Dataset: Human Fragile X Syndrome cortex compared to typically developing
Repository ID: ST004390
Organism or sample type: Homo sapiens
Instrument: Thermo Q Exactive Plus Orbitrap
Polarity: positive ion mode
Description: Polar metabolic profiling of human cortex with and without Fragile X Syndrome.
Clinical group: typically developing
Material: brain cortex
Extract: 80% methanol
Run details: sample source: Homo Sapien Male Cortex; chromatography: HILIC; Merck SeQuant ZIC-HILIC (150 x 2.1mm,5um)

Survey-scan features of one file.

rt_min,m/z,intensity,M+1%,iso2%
0.10,435.167,4.6e5,-,-
0.10,200.143,2.5e5,-,-
0.10,437.165,2.4e5,-,-
0.10,423.130,2.0e5,20,-
0.10,133.076,1.6e5,-,-
0.10,463.198,1.3e5,-,-
0.10,129.048,1.1e5,-,-
0.10,381.120,1.1e5,-,-
0.10,465.196,6.6e4,-,-
0.10,148.087,3.7e4,-,-
0.12,201.139,5.4e4,-,-
0.15,212.106,4.9e4,-,-
0.17,217.106,4.5e4,-,-
0.17,167.107,3.4e4,-,-
0.20,278.038,2.4e5,-,-
0.20,369.084,1.8e5,-,-
0.20,413.092,8.4e4,-,-
0.20,383.117,5.6e4,-,-
0.20,138.103,3.8e4,-,-
0.20,301.141,3.2e4,-,-
0.22,327.073,1.1e5,-,-
0.22,165.048,4.9e4,-,-
0.22,130.065,3.6e4,-,-
0.22,160.103,3.6e4,-,-
0.22,173.165,2.3e4,-,-
0.22,183.087,2.2e4,-,-
0.24,232.040,3.7e4,-,-
0.24,332.185,3.5e4,-,-
0.27,277.180,4.4e4,-,-
0.27,399.250,3.1e4,-,-
0.29,182.081,2.9e4,-,-
0.29,164.115,2.4e4,-,-
0.32,133.086,2.9e4,-,-
0.32,226.107,2.6e4,-,-
0.34,105.954,2.8e5,-,-
0.34,274.097,1.1e5,-,-
0.34,458.384,9.0e4,-,-
0.34,276.096,4.5e4,-,-
0.37,151.075,2.3e4,-,-
0.37,200.128,2.3e4,-,-
0.39,226.913,1.8e5,-,-
0.39,182.118,3.2e4,-,-
0.39,134.118,2.5e4,-,-
0.41,191.085,2.0e5,-,-
0.41,383.330,3.7e4,-,-
0.44,213.123,3.0e4,-,-
0.44,209.154,2.7e4,-,-
0.44,225.123,2.4e4,-,-
0.46,173.081,3.2e4,-,-
0.46,119.049,3.0e4,-,-
0.51,212.105,4.9e4,-,-
0.51,136.084,3.4e4,-,-
0.51,184.170,2.8e4,-,-
0.51,88.079,2.8e4,-,-
0.54,152.022,9.2e4,-,-
0.54,217.106,4.7e4,-,-
0.54,114.071,4.6e4,-,-
0.54,150.055,3.5e4,-,-
0.54,155.082,3.4e4,-,-
0.54,191.150,3.4e4,-,-
0.54,264.196,2.9e4,-,-
0.54,146.154,2.5e4,-,-
0.54,196.133,2.4e4,-,-
0.56,232.040,5.5e4,-,-
0.56,145.097,4.2e4,-,-
0.56,148.087,3.7e4,-,-
0.56,138.066,3.1e4,-,-
0.56,317.115,3.1e4,-,-
0.56,173.156,2.9e4,-,-
0.56,148.112,2.8e4,-,-
0.56,165.113,2.6e4,-,-
0.56,79.042,2.4e4,-,-
0.59,291.253,3.5e4,-,-
0.59,174.149,3.3e4,-,-
0.59,170.154,3.2e4,-,-
0.59,301.141,3.0e4,-,-
0.61,119.086,5.6e5,-,-
0.61,171.157,6.1e4,-,-
0.61,133.105,2.9e4,-,-
0.61,211.126,2.7e4,-,-
0.61,176.107,2.6e4,-,-
0.63,226.217,2.7e4,-,-
0.66,445.408,5.0e4,-,-
0.66,167.118,3.3e4,-,-
0.66,130.164,3.1e4,-,-
0.66,208.133,2.5e4,-,-
0.66,610.183,2.5e4,-,-
0.68,191.085,1.7e5,-,-
0.68,327.073,9.4e4,-,-
0.68,118.082,5.5e4,-,-
0.68,238.026,4.9e4,-,-
0.68,150.128,3.5e4,-,-
0.68,117.074,3.2e4,-,-
0.68,142.159,3.1e4,-,-
0.68,181.122,3.0e4,-,-
0.68,234.149,2.6e4,-,-
0.71,325.143,3.8e4,-,-
0.71,140.071,2.9e4,-,-
0.71,95.050,2.8e4,-,-
0.73,167.107,2.9e4,-,-
